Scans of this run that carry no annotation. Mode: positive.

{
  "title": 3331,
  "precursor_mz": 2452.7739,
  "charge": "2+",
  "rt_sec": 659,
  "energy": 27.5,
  "productMz": [832.585,649.519,773.512,650.521,833.587,774.515,1642.173,627.537,1643.176],
  "I": [100,92,63,23,23,15,8,5,4]
}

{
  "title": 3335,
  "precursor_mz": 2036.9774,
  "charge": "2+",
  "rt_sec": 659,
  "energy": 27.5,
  "productMz": [649.519,832.585,773.511,650.521,833.589,774.514,808.585,625.522,834.595,749.509,809.590,651.527,810.604,627.536,811.608,1643.165,775.523,603.539],
  "I": [100,97,65,46,42,26,15,15,11,11,10,8,8,8,7,5,4,4]
}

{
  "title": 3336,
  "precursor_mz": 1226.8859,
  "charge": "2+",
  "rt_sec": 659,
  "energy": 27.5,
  "productMz": [649.518,184.074,650.521,773.510,832.585,833.589,774.513,625.516,808.588,651.526,626.521,810.603,809.593,750.517,749.516,834.592,775.533,198.089],
  "I": [100,94,56,46,44,36,28,20,17,16,14,13,12,11,11,9,8,7]
}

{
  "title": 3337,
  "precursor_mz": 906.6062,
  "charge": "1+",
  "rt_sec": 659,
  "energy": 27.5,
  "productMz": [91.953,336.263,338.948,154.934,298.831],
  "I": [100,16,16,16,16]
}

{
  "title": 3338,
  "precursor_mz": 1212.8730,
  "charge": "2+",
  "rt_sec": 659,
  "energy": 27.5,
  "productMz": [649.518,832.585,773.510,599.504,650.523,782.569,723.500,833.595,774.517,783.575,724.504,627.538,600.508,577.524,341.306,649.623],
  "I": [100,48,42,27,27,23,21,14,12,10,10,9,8,7,6,5]
}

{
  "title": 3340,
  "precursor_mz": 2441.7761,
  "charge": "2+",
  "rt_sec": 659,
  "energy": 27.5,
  "productMz": [832.583,649.519,773.507,650.518,833.592,774.519,834.594,3350.833,651.525,808.589,749.514,507.401,1704.625,625.516,978.609,441.302],
  "I": [100,85,69,43,41,33,17,13,12,12,12,11,11,11,10,8]
}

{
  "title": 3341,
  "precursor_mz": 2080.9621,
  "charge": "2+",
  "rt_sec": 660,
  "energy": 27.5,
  "productMz": [649.518,832.585,773.513,833.586,650.524,774.516,3134.594,1642.194,612.322,489.237,1270.760,390.347,420.914],
  "I": [100,97,71,40,31,27,9,7,6,6,5,4,4]
}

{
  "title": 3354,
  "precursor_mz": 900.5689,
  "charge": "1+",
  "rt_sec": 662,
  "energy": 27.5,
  "productMz": [649.519,146.982,773.511,86.097,832.579,91.949,91.955,627.535,341.306],
  "I": [100,45,31,25,17,14,10,8,6]
}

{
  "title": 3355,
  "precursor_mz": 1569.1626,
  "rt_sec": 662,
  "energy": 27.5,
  "productMz": [184.074,146.982,625.522,599.499,626.524,809.589,749.514,723.496,808.571,782.572,783.572,600.510,724.503,980.206,342.718,198.089,250.012,217.287],
  "I": [100,54,31,29,24,18,18,15,15,11,11,9,9,7,6,6,6,6]
}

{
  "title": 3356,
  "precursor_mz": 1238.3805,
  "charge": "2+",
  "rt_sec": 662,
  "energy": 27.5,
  "productMz": [649.517,650.523,773.508,832.590,833.591,774.515,627.538,775.539,651.536,1469.181,493.934],
  "I": [100,68,50,43,26,20,18,11,10,9,7]
}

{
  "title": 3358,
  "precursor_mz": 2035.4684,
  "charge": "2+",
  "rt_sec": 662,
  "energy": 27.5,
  "productMz": [808.587,749.513,832.583,625.516,809.584,649.518,773.511,750.511,833.589,626.521,810.591,650.527,603.537,774.517,751.530,834.602,1594.166,651.527],
  "I": [100,72,71,70,63,60,46,42,38,34,26,23,17,15,13,12,11,11]
}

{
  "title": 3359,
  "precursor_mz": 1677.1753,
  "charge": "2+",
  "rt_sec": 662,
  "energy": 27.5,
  "productMz": [787.611,786.603,808.581,649.514,788.611,809.588,2990.875,832.586,603.533,656.198,773.510,866.241,700.124,235.472,279.359],
  "I": [100,57,43,38,33,28,26,24,24,22,22,20,19,14,14]
}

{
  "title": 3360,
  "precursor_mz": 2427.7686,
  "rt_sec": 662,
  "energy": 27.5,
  "productMz": [808.582,625.516,649.515,749.514,832.588,626.524,809.590,750.516,603.542,184.073,650.521,198.089,773.510,789.628,821.773,605.466,506.967,305.302],
  "I": [100,97,73,66,63,49,43,41,37,37,33,31,27,21,21,19,18,17]
}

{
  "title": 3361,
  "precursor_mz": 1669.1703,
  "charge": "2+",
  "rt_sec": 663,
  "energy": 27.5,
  "productMz": [808.582,625.519,649.521,832.584,773.515,749.517,809.592,750.517,603.534,2099.767,833.588,971.939,1160.249,650.519,265.974],
  "I": [100,80,58,46,45,42,36,30,28,22,19,19,18,17,13]
}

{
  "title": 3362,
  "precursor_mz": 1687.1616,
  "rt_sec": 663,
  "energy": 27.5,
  "productMz": [649.523,146.982,625.525,809.581,650.523,626.520,749.511,808.577,773.515,774.512,750.519,832.577,931.853,296.364,273.239,232.095,241.162,184.321],
  "I": [100,77,65,55,54,54,49,39,36,35,33,31,30,25,23,22,21,21]
}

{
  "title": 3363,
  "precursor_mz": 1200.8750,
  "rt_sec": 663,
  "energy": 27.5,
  "productMz": [146.982,625.518,91.954,749.508,86.096,649.512,808.583,91.948,652.995,603.538,606.207,650.523,178.919,198.073,382.160],
  "I": [100,87,53,46,36,35,32,26,23,22,18,17,17,16,16]
}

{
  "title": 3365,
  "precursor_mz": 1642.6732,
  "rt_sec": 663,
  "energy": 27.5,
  "productMz": [649.518,773.512,146.982,832.594,625.518,184.074,650.524,198.091,749.516,808.586,561.398,810.577,1003.825,550.232,469.268,651.390,756.484,341.305],
  "I": [100,30,24,21,16,8,7,7,6,6,6,5,5,5,5,5,5,4]
}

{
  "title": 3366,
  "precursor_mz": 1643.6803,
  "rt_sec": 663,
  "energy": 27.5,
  "productMz": [649.518,650.524,146.982,773.510,833.590,774.516,625.522,184.073,832.590,931.369,626.529,451.609,565.591,342.516,235.020,146.991,198.089,353.569],
  "I": [100,94,65,46,33,32,24,22,19,15,14,13,13,12,11,10,10,10]
}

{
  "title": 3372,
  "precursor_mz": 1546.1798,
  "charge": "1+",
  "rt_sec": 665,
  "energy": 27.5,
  "productMz": [184.074,185.077],
  "I": [100,5]
}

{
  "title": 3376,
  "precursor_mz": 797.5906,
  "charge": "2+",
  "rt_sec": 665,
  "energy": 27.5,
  "productMz": [184.074,185.077],
  "I": [100,14]
}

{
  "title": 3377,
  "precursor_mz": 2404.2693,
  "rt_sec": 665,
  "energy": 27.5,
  "productMz": [625.520,749.509,808.583,649.523,184.074,832.588,603.538,773.510,809.589,626.524,750.516,198.090,833.597,833.112,617.201,859.228,374.193,188.351],
  "I": [100,73,69,45,31,24,23,22,21,17,15,11,10,10,9,9,8,8]
}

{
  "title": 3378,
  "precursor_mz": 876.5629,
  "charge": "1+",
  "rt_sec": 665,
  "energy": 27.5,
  "productMz": [146.982,625.519,91.951,86.096,603.536,808.575,749.504,529.561,208.965,82.035,98.035],
  "I": [100,97,73,40,31,27,20,9,8,8,8]
}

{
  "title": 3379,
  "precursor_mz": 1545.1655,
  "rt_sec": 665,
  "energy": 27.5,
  "productMz": [184.074,590.595,479.959,253.152,414.006,125.000],
  "I": [100,6,6,6,5,5]
}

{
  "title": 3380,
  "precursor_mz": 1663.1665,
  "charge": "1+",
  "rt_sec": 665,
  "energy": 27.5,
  "productMz": [625.524,808.589,626.518,1528.146,146.981,749.513,917.559,386.968,184.073,559.980,750.524,287.415,175.809,170.177],
  "I": [100,77,71,56,54,45,38,37,37,36,36,31,26,21]
}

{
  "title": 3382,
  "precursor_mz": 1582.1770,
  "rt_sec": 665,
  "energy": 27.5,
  "productMz": [184.074,625.521,808.594,146.982,749.503,684.117,185.077,368.176,1333.167,367.395,213.210,288.409,252.082,189.221,133.255],
  "I": [100,22,12,11,8,8,7,7,7,5,5,5,5,4,4]
}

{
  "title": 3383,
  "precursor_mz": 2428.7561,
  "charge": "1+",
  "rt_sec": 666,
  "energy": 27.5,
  "productMz": [808.586,625.520,809.590,626.523,749.514,750.512,615.884,1137.303,184.074,462.066,483.138,376.351,322.043,296.439,304.266,384.731,185.566],
  "I": [100,94,46,42,41,38,28,28,27,26,25,24,22,21,21,21,17]
}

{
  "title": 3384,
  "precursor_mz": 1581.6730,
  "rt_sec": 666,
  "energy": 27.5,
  "productMz": [184.074,146.982,749.513,625.518,1004.915,578.342,584.031,185.077,256.559,180.918],
  "I": [100,16,15,14,10,8,7,7,7,6]
}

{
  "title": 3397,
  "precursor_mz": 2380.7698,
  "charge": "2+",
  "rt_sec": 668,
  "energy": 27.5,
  "productMz": [808.585,625.518,749.511,809.588,626.522,750.514,603.536,1594.181,1595.171],
  "I": [100,60,52,22,12,12,11,9,5]
}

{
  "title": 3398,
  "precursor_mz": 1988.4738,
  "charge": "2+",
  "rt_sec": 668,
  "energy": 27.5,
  "productMz": [808.585,625.518,749.511,809.588,626.522,750.515,603.537,810.592,1595.188,604.540,1594.187,751.517],
  "I": [100,75,63,46,27,26,15,8,7,6,6,4]
}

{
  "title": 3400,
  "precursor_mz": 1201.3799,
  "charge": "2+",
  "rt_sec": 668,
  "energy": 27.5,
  "productMz": [625.518,749.512,808.585,809.589,626.521,603.536,750.515,604.544,465.239],
  "I": [100,74,72,31,27,24,22,6,4]
}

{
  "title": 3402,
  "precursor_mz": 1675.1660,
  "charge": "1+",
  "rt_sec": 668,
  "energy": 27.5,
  "productMz": [184.074,124.999],
  "I": [100,4]
}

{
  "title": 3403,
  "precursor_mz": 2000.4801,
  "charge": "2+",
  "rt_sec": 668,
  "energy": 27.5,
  "productMz": [808.585,625.518,749.512,809.589,626.521,750.513,649.521,773.506,603.537,832.590,604.541,650.528,810.596,833.593,627.531,774.512,1594.196,651.537],
  "I": [100,81,62,40,27,23,20,17,16,15,8,7,7,7,6,6,6,5]
}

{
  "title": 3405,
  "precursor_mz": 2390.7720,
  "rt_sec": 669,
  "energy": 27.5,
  "productMz": [625.519,184.074,808.584,749.513,198.089,626.525,750.517,603.539,809.594,502.333,627.522,506.366,692.767,912.122,791.365,1233.202,810.596,962.206],
  "I": [100,90,60,52,44,42,37,36,30,29,18,17,17,17,16,15,15,14]
}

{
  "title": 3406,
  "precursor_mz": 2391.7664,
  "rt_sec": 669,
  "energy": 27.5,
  "productMz": [808.585,625.519,184.074,749.511,626.527,603.535,198.089,750.517,809.590,649.519,2215.769,1079.461,1275.280,1376.208,523.017,606.473,359.865,394.492],
  "I": [100,95,84,67,38,36,34,20,20,18,17,16,16,15,15,14,14,14]
}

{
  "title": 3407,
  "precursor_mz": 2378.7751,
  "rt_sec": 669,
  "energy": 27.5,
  "productMz": [184.074,625.520,502.328,808.585,198.090,506.362,749.512,603.536,1198.870,1198.371,1199.375,503.337,824.551,786.612,1592.157,809.597,507.370,1104.806],
  "I": [100,35,33,32,24,23,22,19,14,12,11,11,11,10,10,10,10,9]
}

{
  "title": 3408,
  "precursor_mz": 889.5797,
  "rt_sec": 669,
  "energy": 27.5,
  "productMz": [91.950,341.303,686.375,349.765],
  "I": [100,14,9,9]
}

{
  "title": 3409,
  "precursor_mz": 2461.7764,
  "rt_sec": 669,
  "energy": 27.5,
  "productMz": [184.074,786.605,1663.324,1206.999,1220.356,562.117,213.367,176.859,292.035,248.763],
  "I": [100,14,13,9,9,8,6,6,6,5]
}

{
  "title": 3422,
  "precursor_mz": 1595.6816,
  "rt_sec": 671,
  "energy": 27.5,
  "productMz": [625.518,146.982,626.522,749.512,184.074,808.584,809.588,750.514,603.536,604.540,198.089,627.524,465.239,810.593],
  "I": [100,79,73,50,49,43,39,39,28,20,10,6,5,5]
}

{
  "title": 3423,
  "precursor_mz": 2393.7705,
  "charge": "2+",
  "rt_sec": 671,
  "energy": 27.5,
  "productMz": [808.585,625.518,749.511,809.587,626.521,750.515,832.582,603.539,649.519,773.512,1594.199,810.590,833.586,1595.179,650.518,800.625,834.603,604.540],
  "I": [100,61,53,38,21,20,14,12,11,9,8,8,7,6,6,5,4,4]
}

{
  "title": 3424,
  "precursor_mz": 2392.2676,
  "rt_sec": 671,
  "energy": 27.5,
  "productMz": [625.518,808.585,749.510,184.073,626.519,603.538,649.521,832.595,198.090,750.515,809.594,773.510,1576.724,1863.789,786.616,1783.702,1234.847,1137.995],
  "I": [100,87,74,43,26,25,22,16,16,13,12,12,9,8,8,7,7,7]
}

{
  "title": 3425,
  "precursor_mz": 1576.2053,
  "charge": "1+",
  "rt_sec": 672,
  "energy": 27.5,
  "productMz": [184.074,185.077,186.078],
  "I": [100,20,9]
}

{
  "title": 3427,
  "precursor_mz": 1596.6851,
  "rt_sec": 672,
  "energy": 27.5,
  "productMz": [184.074,626.522,146.982,625.518,750.515,809.588,627.524,749.512,810.596,808.585],
  "I": [100,13,13,11,7,6,6,5,5,4]
}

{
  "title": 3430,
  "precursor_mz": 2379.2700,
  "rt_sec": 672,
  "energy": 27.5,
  "productMz": [184.074,625.519,808.587,749.513,502.331,198.089,603.536,1198.874,786.604,506.364,809.595,626.520,1199.383,604.543,824.555,503.337,750.517,820.514],
  "I": [100,45,42,35,31,26,17,15,15,15,14,13,12,10,9,9,8,8]
}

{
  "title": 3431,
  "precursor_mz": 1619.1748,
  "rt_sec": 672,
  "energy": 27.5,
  "productMz": [625.520,749.513,146.982,626.524,649.520,650.521,847.103,809.581,603.542,808.585,554.186,750.500,986.239,341.305,184.073,407.091,702.961,263.881],
  "I": [100,72,68,61,59,44,33,33,32,31,31,30,30,30,29,25,24,22]
}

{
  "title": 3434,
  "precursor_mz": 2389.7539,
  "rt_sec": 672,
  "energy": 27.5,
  "productMz": [625.518,808.580,749.516,184.074,809.591,626.523,603.540,198.089,750.509,883.894,1005.673,718.347,807.351,649.513,773.506,862.118,483.025,765.486],
  "I": [100,68,68,63,36,36,28,25,13,13,12,12,11,11,11,11,11,11]
}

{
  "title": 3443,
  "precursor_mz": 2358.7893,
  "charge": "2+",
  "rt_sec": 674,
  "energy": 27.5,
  "productMz": [786.603,1572.201,787.609,1573.188,808.584,800.621,809.588],
  "I": [100,30,21,14,7,7,5]
}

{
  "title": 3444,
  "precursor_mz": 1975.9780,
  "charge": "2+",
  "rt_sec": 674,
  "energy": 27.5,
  "productMz": [808.585,749.511,625.518,786.603,809.588,626.522,750.516,787.605,603.536,1594.182,1572.194,800.621,1573.208,1595.190,810.595],
  "I": [100,60,56,43,36,18,16,14,13,10,7,6,5,5,5]
}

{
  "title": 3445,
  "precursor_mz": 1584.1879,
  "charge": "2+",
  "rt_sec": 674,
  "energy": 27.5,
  "productMz": [808.585,625.518,749.511,809.588,786.602,626.522,750.514,787.606,603.538,502.331,810.586,604.539,1573.227,800.616,1190.888,503.337,506.363,1595.175],
  "I": [100,84,69,48,43,34,28,22,20,18,9,8,6,6,6,5,5,5]
}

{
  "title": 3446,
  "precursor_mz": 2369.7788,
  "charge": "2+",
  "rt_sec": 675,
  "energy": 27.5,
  "productMz": [808.584,749.511,625.518,809.588,786.602,750.516,626.525,1594.188,1595.153,787.608,603.530,810.593,800.618,1572.202,1573.197],
  "I": [100,50,45,33,30,14,13,11,10,9,8,8,5,5,4]
}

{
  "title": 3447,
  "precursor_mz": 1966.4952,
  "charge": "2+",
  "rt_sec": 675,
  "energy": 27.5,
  "productMz": [786.602,787.607,1573.199,1572.202,788.608,1574.192],
  "I": [100,45,22,16,8,8]
}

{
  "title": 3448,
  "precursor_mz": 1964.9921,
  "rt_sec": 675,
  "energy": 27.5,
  "productMz": [184.074,786.602],
  "I": [100,12]
}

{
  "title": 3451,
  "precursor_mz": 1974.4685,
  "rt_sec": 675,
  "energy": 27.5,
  "productMz": [625.515,808.585,184.074,146.982,749.513,1968.113,1098.795,198.090,522.391,308.537,371.760,324.222,242.740,145.517,142.706],
  "I": [100,52,51,45,42,17,16,14,13,13,13,13,11,9,9]
}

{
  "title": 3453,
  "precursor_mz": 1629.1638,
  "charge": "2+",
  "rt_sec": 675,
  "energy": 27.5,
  "productMz": [625.519,808.585,749.512,809.588,626.521,603.535,750.516,604.541,810.594,507.361,3191.323,627.530,2151.344,1513.481,583.518,680.930,825.872,540.993],
  "I": [100,96,67,52,34,27,26,10,9,8,8,6,6,5,5,5,5,4]
}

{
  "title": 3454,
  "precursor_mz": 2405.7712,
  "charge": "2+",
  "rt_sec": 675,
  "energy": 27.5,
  "productMz": [808.585,625.520,749.512,809.588,626.517,750.518,649.518,832.585,603.538,1595.178,1594.154,3852.747,810.595,751.526,773.511,627.532,2010.968,3324.787],
  "I": [100,56,54,49,28,17,16,16,12,10,8,8,7,7,7,6,6,6]
}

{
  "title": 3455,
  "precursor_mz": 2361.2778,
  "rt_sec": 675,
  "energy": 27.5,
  "productMz": [184.074,185.077,786.604,808.581,625.520,749.510,787.609],
  "I": [100,8,6,6,5,4,4]
}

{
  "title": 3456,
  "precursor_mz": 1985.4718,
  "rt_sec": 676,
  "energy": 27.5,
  "productMz": [502.330,184.074,506.365,198.089,603.540,824.547,625.521,1198.890,808.582,503.335,765.472,1580.540,146.982,860.621,1276.935,604.542,920.762,556.676],
  "I": [100,94,80,62,50,44,33,31,31,27,27,26,25,24,23,22,20,18]
}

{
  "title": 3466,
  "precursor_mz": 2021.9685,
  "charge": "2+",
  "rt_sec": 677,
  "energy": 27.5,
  "productMz": [808.585,625.518,749.512,809.589,750.515,626.522,603.535,1594.181,1595.195],
  "I": [100,65,51,31,17,16,12,10,6]
}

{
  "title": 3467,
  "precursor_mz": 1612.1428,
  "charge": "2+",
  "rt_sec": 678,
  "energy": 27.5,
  "productMz": [625.524,3223.942,809.592,766.490,750.509,808.594,703.245,779.767,504.029,277.711],
  "I": [100,47,43,42,40,39,38,35,29,27]
}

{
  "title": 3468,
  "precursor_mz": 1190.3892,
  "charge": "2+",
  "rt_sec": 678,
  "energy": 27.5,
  "productMz": [184.074,625.516,749.508,808.584,626.527,786.605,603.541,809.591,750.518,502.332,933.660],
  "I": [100,32,23,18,14,12,9,8,6,5,4]
}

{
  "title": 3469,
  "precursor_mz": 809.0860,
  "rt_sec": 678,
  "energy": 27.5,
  "productMz": [146.982,625.518,86.097,603.537,749.511,91.952,184.074,95.086,626.518,81.070],
  "I": [100,43,33,18,10,4,4,4,4,4]
}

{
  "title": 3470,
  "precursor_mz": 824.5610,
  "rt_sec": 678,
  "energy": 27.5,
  "productMz": [184.074,162.956,86.097,91.951,765.482],
  "I": [100,23,13,5,4]
}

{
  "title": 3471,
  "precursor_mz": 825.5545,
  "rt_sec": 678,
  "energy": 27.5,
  "productMz": [184.074,162.956,91.949,86.097,185.077,91.956],
  "I": [100,21,18,12,12,5]
}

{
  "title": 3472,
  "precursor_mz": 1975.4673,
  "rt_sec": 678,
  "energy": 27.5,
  "productMz": [625.520,808.584,184.074,146.982,749.517,626.521,809.594,603.539,750.515,1598.179,782.579,507.197,198.089,1198.533,723.501,1596.869,381.384,674.340],
  "I": [100,64,61,49,49,26,25,17,17,16,16,13,13,12,11,10,9,9]
}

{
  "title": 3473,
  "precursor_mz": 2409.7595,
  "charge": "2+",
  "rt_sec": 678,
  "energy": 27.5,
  "productMz": [808.584,625.515,749.513,809.590,750.516,626.529,603.542,4228.922,800.631,3017.440,1242.346,1342.447,478.979,591.162,433.800,499.845],
  "I": [100,47,46,35,21,20,18,13,13,13,12,11,11,10,9,8]
}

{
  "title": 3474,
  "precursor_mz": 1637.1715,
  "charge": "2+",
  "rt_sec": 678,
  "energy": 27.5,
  "productMz": [808.583,625.519,749.509,809.599,626.528,750.522,603.539,1813.207,2135.822,877.934,303.847,323.045],
  "I": [100,72,45,28,25,15,12,11,10,9,7,7]
}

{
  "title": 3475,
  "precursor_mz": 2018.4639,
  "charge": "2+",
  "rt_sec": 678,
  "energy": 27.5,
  "productMz": [808.586,625.518,749.511,809.584,626.520,750.520,603.540,810.600,604.541,1603.148,3339.879,3239.798,751.516,2882.140,2827.641,627.533,3705.581,537.736],
  "I": [100,82,62,44,37,29,21,18,13,11,10,10,10,10,9,9,9,7]
}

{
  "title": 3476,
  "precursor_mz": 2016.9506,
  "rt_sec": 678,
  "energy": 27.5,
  "productMz": [625.518,808.584,749.514,146.982,184.074,809.596,603.539,626.524,750.517,1247.049,735.597,1308.141,198.090,728.046,604.545,465.458,359.934],
  "I": [100,76,69,44,37,34,30,27,24,11,10,10,10,8,8,7,7]
}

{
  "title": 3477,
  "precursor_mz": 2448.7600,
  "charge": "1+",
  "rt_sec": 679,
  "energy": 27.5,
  "productMz": [625.516,808.583,749.516,626.524,603.539,809.589,750.521,1208.725,2324.163,2101.133,1941.960,1363.302,659.734,284.100,218.675,212.797,206.568],
  "I": [100,99,57,33,25,22,22,22,20,18,17,15,12,10,10,9,8]
}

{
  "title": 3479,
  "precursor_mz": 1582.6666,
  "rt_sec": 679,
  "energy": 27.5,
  "productMz": [184.074,625.519,146.982,626.520,603.539,749.512,808.588,809.588,1541.355,1013.808,750.516,645.435,268.832,146.991,171.407],
  "I": [100,43,34,19,14,14,14,10,9,9,8,8,6,5,4]
}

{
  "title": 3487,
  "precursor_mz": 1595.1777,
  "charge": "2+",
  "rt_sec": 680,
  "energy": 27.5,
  "productMz": [625.519,808.585,749.512,809.588,626.522,750.515,603.536,604.540,465.238],
  "I": [100,97,71,68,52,46,20,12,4]
}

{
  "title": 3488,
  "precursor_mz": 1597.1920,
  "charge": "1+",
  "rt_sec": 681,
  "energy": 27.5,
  "productMz": [184.074,146.982,626.522,625.518,749.513,809.588,627.525,750.516,810.595,808.586,751.521,603.537,604.539,185.077,198.090],
  "I": [100,29,26,25,14,12,12,12,10,9,8,7,6,6,4]
}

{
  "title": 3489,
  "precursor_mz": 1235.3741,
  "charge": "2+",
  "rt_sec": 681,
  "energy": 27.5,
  "productMz": [808.585,625.518,749.511,809.587,603.535,626.525,750.515,604.544],
  "I": [100,99,67,29,24,23,21,4]
}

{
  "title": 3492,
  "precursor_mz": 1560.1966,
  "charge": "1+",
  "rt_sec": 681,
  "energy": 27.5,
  "productMz": [184.074,507.257,1239.091,794.516,1116.996,600.937,571.216,598.012,503.550,305.091,687.398,262.894,267.222,291.515],
  "I": [100,9,7,7,7,7,6,6,6,6,5,5,5,5]
}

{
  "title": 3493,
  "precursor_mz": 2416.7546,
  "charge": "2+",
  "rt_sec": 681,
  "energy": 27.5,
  "productMz": [808.589,625.517,749.513,809.590,626.521,750.519,603.536,4052.979,604.547,2921.072,810.592,3991.881,1595.172,1503.757,833.360,567.686],
  "I": [100,64,53,47,26,23,12,9,9,9,8,8,7,7,7,6]
}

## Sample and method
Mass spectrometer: Thermo Q Exactive Orbitrap
Run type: pooled QC
Run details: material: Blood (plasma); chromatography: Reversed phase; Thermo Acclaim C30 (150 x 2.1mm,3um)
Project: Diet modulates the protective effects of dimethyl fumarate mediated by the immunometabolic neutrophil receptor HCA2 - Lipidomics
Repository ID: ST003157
